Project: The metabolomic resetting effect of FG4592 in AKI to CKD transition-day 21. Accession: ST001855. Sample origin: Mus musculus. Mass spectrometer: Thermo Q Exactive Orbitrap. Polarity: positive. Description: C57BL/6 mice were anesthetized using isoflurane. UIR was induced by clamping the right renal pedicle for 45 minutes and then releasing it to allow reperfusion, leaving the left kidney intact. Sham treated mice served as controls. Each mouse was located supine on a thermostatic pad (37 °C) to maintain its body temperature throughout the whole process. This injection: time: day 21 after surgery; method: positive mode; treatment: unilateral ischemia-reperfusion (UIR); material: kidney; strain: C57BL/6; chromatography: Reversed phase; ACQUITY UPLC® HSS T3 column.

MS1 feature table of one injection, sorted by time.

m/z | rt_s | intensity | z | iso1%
112.0 | 141 | 2.3e5 | - | -
195.1 | 141 | 2.1e5 | - | -
127.0 | 142 | 2.8e6 | - | -
224.1 | 142 | 1.1e6 | - | -
160.0 | 142 | 8.7e5 | - | -
163.0 | 142 | 4.0e5 | - | -
129.1 | 142 | 3.5e5 | - | -
152.1 | 142 | 3.2e5 | - | -
169.1 | 142 | 2.6e5 | - | -
101.1 | 142 | 2.0e5 | - | -
263.1 | 142 | 1.9e5 | - | -
185.1 | 142 | 1.9e5 | - | -
200.2 | 142 | 1.8e5 | - | -
445.1 | 142 | 1.7e5 | - | -
174.1 | 144 | 3.6e5 | - | -
174.1 | 144 | 2.5e5 | - | -
129.0 | 145 | 9.6e5 | - | -
120.1 | 145 | 7.1e5 | - | -
204.1 | 145 | 6.1e5 | - | -
147.0 | 145 | 5.4e5 | - | -
139.0 | 145 | 2.5e5 | - | -
145.0 | 147 | 2.9e6 | - | -
113.0 | 147 | 2.5e6 | - | -
128.1 | 147 | 1.4e6 | - | -
199.2 | 147 | 1.1e6 | - | -
160.0 | 147 | 8.4e5 | - | -
130.1 | 147 | 8.3e5 | 1 | 10
114.1 | 147 | 7.3e5 | - | -
213.1 | 147 | 7.1e5 | - | -
129.1 | 147 | 7.0e5 | - | -
223.1 | 147 | 6.3e5 | - | -
301.1 | 147 | 6.0e5 | 1 | 17
193.0 | 147 | 4.9e5 | - | -
107.1 | 147 | 4.8e5 | - | -
263.1 | 147 | 4.0e5 | - | -
99.0 | 147 | 3.2e5 | - | -
139.1 | 147 | 2.9e5 | - | -
115.1 | 147 | 2.5e5 | - | -
314.1 | 147 | 2.4e5 | - | -
85.0 | 147 | 2.0e5 | - | -
